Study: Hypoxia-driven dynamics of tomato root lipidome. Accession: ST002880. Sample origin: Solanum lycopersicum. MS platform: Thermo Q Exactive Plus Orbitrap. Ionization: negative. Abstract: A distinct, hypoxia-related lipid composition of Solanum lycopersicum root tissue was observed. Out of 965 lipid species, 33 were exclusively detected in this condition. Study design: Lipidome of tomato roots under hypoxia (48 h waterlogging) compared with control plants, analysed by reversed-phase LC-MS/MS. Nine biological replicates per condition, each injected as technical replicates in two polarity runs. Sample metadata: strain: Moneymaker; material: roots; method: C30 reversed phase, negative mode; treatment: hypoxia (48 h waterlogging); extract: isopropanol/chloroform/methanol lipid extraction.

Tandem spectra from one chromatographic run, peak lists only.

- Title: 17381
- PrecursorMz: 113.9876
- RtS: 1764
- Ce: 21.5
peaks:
57.033 [4.64], 59.049 [6.81], 68.994 [99.27], 69.998 [100.00], 97.930 [4.91], 113.988 [19.92]
$$$$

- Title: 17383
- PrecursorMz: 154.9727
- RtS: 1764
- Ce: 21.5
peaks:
58.990 [10.94], 60.986 [27.69], 68.994 [18.97], 101.037 [3.31], 111.044 [3.14], 112.984 [100.00], 154.973 [3.58]
$$$$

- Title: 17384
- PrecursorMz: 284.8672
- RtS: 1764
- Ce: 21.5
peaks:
112.984 [7.09], 158.890 [12.35], 252.877 [100.00], 284.868 [2.33]
$$$$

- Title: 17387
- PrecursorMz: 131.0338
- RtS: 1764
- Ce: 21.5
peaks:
59.012 [11.52], 85.065 [31.18], 87.044 [100.00], 99.924 [19.38], 113.925 [65.04], 131.034 [28.71]
$$$$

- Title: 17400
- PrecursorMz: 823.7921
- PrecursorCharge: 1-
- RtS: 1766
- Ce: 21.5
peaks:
779.800 [3.10], 823.792 [100.00]
$$$$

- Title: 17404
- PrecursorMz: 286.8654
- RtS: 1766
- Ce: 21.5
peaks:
99.855 [2.71], 112.984 [18.80], 133.839 [2.53], 160.888 [11.22], 222.087 [2.95], 254.875 [100.00], 255.875 [2.98], 286.866 [3.69]
$$$$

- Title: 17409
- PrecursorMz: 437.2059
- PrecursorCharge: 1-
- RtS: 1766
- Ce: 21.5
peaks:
68.994 [8.95], 112.984 [100.00], 312.915 [2.23]
$$$$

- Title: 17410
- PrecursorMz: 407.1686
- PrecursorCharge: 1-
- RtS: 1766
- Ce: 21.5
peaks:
68.994 [4.78], 112.984 [100.00], 282.134 [4.53]
$$$$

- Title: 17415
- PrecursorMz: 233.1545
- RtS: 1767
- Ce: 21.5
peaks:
52.977 [1.26], 83.049 [2.38], 90.063 [1.01], 97.064 [1.15], 100.925 [1.22], 112.984 [5.55], 138.999 [16.35], 144.951 [1.34],
159.065 [1.86], 159.893 [3.22], 188.941 [7.43], 200.866 [3.55], 200.939 [5.32], 201.864 [3.37], 201.940 [5.42], 233.152 [100.00]
$$$$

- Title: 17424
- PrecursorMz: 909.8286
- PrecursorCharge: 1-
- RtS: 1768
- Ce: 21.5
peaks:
71.066 [10.36], 101.095 [3.94], 146.815 [2.09], 312.774 [2.47], 451.453 [13.60], 909.828 [100.00]
$$$$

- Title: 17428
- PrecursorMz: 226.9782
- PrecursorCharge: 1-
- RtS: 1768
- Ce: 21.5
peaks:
68.994 [7.93], 112.984 [100.00]
$$$$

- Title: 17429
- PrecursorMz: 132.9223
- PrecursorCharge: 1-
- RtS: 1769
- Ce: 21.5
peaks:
100.932 [5.66], 115.919 [100.00], 116.919 [3.86], 132.922 [18.87]
$$$$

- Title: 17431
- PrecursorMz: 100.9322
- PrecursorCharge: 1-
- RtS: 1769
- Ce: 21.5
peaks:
57.033 [2.67], 100.932 [100.00]
$$$$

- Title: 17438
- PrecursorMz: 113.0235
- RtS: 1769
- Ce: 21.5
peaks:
59.049 [2.17], 68.994 [100.00]
$$$$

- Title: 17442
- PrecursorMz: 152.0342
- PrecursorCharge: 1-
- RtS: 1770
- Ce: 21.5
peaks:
53.059 [3.04], 57.980 [2.87], 78.958 [4.04], 108.044 [3.33], 120.896 [7.43], 122.037 [4.34], 152.034 [100.00]
$$$$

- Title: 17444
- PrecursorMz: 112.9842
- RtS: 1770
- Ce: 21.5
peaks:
59.049 [2.26], 68.994 [100.00], 70.055 [2.26], 112.984 [8.48]
$$$$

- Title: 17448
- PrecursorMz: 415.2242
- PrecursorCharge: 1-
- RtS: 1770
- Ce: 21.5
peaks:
59.116 [21.47], 59.523 [18.57], 70.150 [100.00], 70.155 [80.91], 105.328 [19.70], 112.984 [29.64], 278.630 [18.15], 310.760 [21.25]
$$$$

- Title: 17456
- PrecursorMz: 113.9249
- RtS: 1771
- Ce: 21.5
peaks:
57.033 [4.21], 59.049 [5.00], 68.994 [100.00], 69.998 [89.26], 70.028 [2.97], 97.930 [4.65], 113.925 [33.86]
$$$$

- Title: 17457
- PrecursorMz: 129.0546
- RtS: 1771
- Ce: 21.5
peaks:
61.987 [56.40], 85.028 [100.00], 129.054 [36.82]
$$$$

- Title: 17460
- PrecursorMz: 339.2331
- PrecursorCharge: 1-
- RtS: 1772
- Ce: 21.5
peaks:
163.112 [3.81], 339.233 [100.00]
$$$$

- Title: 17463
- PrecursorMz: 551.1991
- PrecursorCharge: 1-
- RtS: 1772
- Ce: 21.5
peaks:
68.994 [11.65], 112.984 [100.00]
$$$$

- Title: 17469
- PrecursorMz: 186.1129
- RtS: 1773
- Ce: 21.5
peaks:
59.012 [2.58], 66.961 [1.74], 68.976 [30.32], 68.981 [19.26], 99.924 [3.44], 115.919 [1.91], 125.096 [59.23], 139.888 [2.42],
142.897 [11.51], 158.892 [14.73], 169.086 [2.59], 186.113 [100.00]
$$$$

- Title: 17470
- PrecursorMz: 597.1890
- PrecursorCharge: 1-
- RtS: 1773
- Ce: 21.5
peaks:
70.965 [18.19], 91.020 [3.90], 100.932 [11.88], 112.984 [17.00], 115.919 [39.38], 158.975 [100.00], 185.883 [3.09], 309.901 [9.70],
310.904 [4.94], 393.829 [4.18], 592.153 [3.86], 594.094 [3.53]
$$$$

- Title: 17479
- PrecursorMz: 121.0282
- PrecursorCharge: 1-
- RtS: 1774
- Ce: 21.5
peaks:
70.703 [10.15], 76.535 [1.50], 86.581 [1.43], 92.149 [1.42], 92.603 [1.50], 94.028 [3.08], 101.357 [1.56], 103.622 [1.59],
121.028 [100.00]
$$$$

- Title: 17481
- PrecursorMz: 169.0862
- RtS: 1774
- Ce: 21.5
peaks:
71.012 [3.91], 71.049 [8.01], 97.065 [4.07], 123.080 [3.53], 125.059 [8.35], 125.096 [100.00], 134.864 [7.05], 134.893 [10.28],
144.143 [3.38], 169.086 [44.36]
$$$$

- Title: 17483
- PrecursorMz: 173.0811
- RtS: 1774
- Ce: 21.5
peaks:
57.033 [2.58], 59.012 [6.85], 61.987 [3.02], 71.028 [12.66], 78.953 [5.80], 99.924 [5.83], 111.080 [60.45], 112.984 [9.41],
116.927 [4.75], 127.112 [4.62], 128.880 [4.19], 129.054 [5.02], 129.091 [3.88], 129.878 [8.91], 167.971 [2.32], 173.081 [100.00]
$$$$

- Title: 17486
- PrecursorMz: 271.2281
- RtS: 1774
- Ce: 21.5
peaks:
68.994 [4.03], 112.984 [100.00], 225.222 [2.13], 226.978 [2.56], 271.228 [89.94]
$$$$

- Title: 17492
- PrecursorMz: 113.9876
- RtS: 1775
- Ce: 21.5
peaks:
57.033 [3.26], 59.049 [7.04], 68.994 [100.00], 69.909 [4.06], 69.914 [15.86], 69.998 [85.11], 97.930 [4.88], 113.988 [15.78]
$$$$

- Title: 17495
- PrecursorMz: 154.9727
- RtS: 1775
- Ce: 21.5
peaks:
58.990 [10.87], 60.986 [27.12], 68.994 [17.04], 101.037 [2.70], 111.044 [2.50], 111.080 [2.28], 112.984 [100.00], 154.973 [2.40]
$$$$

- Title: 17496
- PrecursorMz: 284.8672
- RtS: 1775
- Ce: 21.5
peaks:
112.984 [6.62], 158.890 [11.21], 252.877 [100.00], 284.868 [3.60]
$$$$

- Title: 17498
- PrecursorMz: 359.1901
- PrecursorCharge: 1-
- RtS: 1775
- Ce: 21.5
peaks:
80.083 [18.12], 93.946 [21.36], 112.984 [46.48], 233.165 [100.00], 295.181 [38.09]
$$$$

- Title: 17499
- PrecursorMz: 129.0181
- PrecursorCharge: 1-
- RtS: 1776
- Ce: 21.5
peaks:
85.028 [100.00], 99.925 [23.16], 101.023 [31.49], 129.018 [66.85]
$$$$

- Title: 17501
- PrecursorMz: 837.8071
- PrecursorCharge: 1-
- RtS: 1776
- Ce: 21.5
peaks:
93.086 [1.10], 93.093 [5.45], 793.818 [2.96], 837.807 [100.00]
$$$$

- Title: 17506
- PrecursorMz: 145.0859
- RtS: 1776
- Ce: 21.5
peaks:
83.049 [21.84], 99.080 [10.25], 99.924 [5.63], 100.932 [38.99], 101.059 [20.08], 101.932 [4.39], 115.919 [100.00], 116.919 [11.68],
116.927 [4.74], 125.920 [2.03], 145.086 [14.92]
$$$$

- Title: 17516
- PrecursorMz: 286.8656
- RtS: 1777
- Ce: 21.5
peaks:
53.074 [2.00], 112.984 [11.38], 160.888 [9.66], 254.876 [100.00], 255.877 [3.35], 286.867 [3.72]
$$$$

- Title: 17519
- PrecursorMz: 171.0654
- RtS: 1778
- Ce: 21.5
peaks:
71.064 [38.00], 74.960 [19.46], 76.956 [34.74], 109.065 [8.21], 112.984 [100.00], 127.075 [85.24], 127.111 [10.21], 134.893 [6.79],
171.066 [46.14]
$$$$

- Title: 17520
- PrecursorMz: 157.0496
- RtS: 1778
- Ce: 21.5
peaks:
69.895 [35.86], 89.023 [14.28], 95.049 [2.89], 98.938 [42.64], 99.924 [4.58], 111.002 [3.53], 113.060 [36.55], 113.925 [100.00],
133.996 [3.16], 145.083 [3.84], 157.050 [18.86]
$$$$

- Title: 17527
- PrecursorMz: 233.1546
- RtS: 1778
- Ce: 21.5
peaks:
67.941 [0.99], 83.049 [2.27], 87.011 [1.01], 97.065 [1.13], 112.985 [5.85], 117.918 [1.16], 120.081 [1.19], 137.003 [1.14],
138.999 [16.67], 144.951 [1.30], 157.884 [1.55], 158.933 [1.16], 159.065 [1.21], 159.893 [1.37], 188.942 [5.35], 200.865 [4.70],
200.940 [5.37], 201.864 [2.96], 201.941 [4.87], 215.154 [0.89], 233.153 [100.00]
$$$$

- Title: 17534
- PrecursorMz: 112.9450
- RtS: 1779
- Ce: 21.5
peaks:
59.049 [2.06], 68.994 [100.00]
$$$$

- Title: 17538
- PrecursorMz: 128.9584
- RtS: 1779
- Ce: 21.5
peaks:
61.987 [18.90], 85.028 [100.00], 96.099 [19.62], 101.023 [18.15]
$$$$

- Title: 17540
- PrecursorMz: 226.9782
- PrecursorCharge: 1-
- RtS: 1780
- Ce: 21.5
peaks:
68.994 [7.44], 112.984 [100.00]
$$$$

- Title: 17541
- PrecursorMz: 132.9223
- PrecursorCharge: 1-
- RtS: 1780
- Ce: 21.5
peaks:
100.932 [5.29], 115.919 [100.00], 116.919 [3.71], 116.927 [2.38], 132.922 [19.36]
$$$$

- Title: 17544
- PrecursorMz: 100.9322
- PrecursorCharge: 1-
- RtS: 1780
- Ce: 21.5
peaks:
99.924 [35.42], 100.925 [58.15], 100.932 [100.00], 100.944 [24.57], 101.023 [3.44]
$$$$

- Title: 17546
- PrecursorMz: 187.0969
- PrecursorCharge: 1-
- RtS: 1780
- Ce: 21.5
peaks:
59.012 [2.64], 84.937 [1.55], 99.924 [5.52], 100.932 [3.07], 103.944 [1.26], 112.984 [1.57], 115.920 [2.28], 116.927 [2.58],
125.059 [1.65], 125.096 [47.83], 126.100 [1.68], 142.897 [8.53], 143.071 [3.15], 143.898 [9.81], 158.892 [12.67], 159.893 [18.02],
169.086 [1.64], 187.097 [100.00]
$$$$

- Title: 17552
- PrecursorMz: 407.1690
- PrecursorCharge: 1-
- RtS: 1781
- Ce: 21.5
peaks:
50.078 [4.27], 51.956 [3.74], 54.012 [4.06], 54.980 [4.03], 68.994 [5.79], 77.016 [3.90], 112.984 [100.00]
$$$$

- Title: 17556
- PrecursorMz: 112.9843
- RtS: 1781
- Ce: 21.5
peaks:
59.049 [2.05], 68.994 [100.00], 70.055 [2.57], 112.984 [9.86]
$$$$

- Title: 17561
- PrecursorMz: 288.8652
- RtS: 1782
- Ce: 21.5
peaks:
162.887 [7.86], 256.875 [100.00], 288.866 [3.24]
$$$$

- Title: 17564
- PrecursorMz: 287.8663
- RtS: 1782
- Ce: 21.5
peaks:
70.909 [7.30], 161.888 [10.58], 255.848 [2.75], 255.876 [100.00], 255.905 [2.37], 287.867 [2.60]
$$$$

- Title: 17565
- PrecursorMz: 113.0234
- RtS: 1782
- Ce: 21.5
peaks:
59.049 [2.38], 68.994 [100.00]
$$$$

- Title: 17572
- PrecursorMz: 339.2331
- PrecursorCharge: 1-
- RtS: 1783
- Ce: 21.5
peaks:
163.111 [3.60], 339.233 [100.00]
$$$$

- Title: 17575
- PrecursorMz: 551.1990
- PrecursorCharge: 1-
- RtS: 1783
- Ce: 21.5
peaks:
68.994 [9.63], 112.984 [100.00]
$$$$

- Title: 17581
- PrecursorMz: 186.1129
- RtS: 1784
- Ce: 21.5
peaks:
76.026 [1.91], 115.919 [3.19], 125.013 [1.79], 125.096 [55.37], 138.079 [2.08], 142.095 [2.61], 142.897 [11.21], 158.892 [15.04],
186.113 [100.00]
$$$$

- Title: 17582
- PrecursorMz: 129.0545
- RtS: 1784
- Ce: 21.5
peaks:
68.976 [100.00], 68.981 [62.94], 70.946 [6.22], 85.028 [27.86], 95.869 [5.64], 99.925 [7.80], 101.023 [9.54], 118.123 [5.68],
129.054 [14.16]
$$$$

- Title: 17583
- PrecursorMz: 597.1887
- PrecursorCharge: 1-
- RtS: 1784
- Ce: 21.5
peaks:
57.067 [3.56], 86.961 [3.02], 91.020 [4.77], 100.932 [17.72], 112.984 [9.57], 115.919 [38.01], 145.128 [3.05], 158.974 [100.00],
204.779 [3.90], 243.095 [3.86], 309.900 [7.60], 310.902 [6.92]
$$$$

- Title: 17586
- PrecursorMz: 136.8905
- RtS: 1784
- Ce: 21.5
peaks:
93.033 [48.58], 108.020 [4.66], 136.891 [100.00]
$$$$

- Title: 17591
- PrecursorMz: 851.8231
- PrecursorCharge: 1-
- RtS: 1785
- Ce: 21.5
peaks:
70.763 [1.70], 94.643 [1.27], 94.650 [5.64], 807.830 [3.56], 851.823 [100.00]
$$$$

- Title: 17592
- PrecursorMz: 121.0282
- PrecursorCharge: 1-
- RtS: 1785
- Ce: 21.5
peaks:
54.945 [1.41], 61.987 [1.51], 94.028 [3.45], 121.028 [100.00]
$$$$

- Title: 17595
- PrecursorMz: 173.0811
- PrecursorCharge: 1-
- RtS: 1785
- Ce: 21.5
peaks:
59.012 [6.62], 76.958 [2.59], 78.953 [5.10], 99.007 [3.73], 111.080 [55.76], 112.084 [3.27], 112.984 [9.11], 113.121 [2.29],
127.112 [5.23], 129.054 [5.22], 129.091 [6.44], 129.878 [10.75], 173.081 [100.00]
$$$$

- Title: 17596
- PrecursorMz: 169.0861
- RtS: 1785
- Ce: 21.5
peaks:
71.026 [6.85], 71.030 [12.56], 71.049 [7.16], 82.994 [3.19], 97.064 [5.44], 125.060 [7.21], 125.096 [100.00], 126.099 [5.03],
134.864 [11.10], 134.893 [9.70], 164.935 [3.22], 169.086 [45.43]
$$$$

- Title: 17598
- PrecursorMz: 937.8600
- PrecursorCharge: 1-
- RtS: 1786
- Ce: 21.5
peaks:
226.902 [1.59], 271.057 [1.58], 479.484 [12.30], 861.294 [1.67], 937.860 [100.00]
$$$$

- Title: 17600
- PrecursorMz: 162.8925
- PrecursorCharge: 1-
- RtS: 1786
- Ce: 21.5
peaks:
70.893 [11.48], 71.013 [2.04], 118.992 [5.32], 119.049 [7.45], 120.970 [2.02], 152.025 [1.78], 162.893 [100.00]
$$$$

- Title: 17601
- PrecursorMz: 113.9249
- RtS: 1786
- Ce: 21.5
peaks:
57.033 [4.95], 59.049 [5.56], 68.994 [100.00], 69.998 [91.31], 97.930 [3.42], 113.925 [32.81]
$$$$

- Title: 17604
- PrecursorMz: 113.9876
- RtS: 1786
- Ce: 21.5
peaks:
57.033 [3.42], 59.049 [6.65], 68.994 [100.00], 69.912 [19.01], 69.998 [83.84], 70.028 [2.11], 97.930 [5.47], 113.988 [14.70]
$$$$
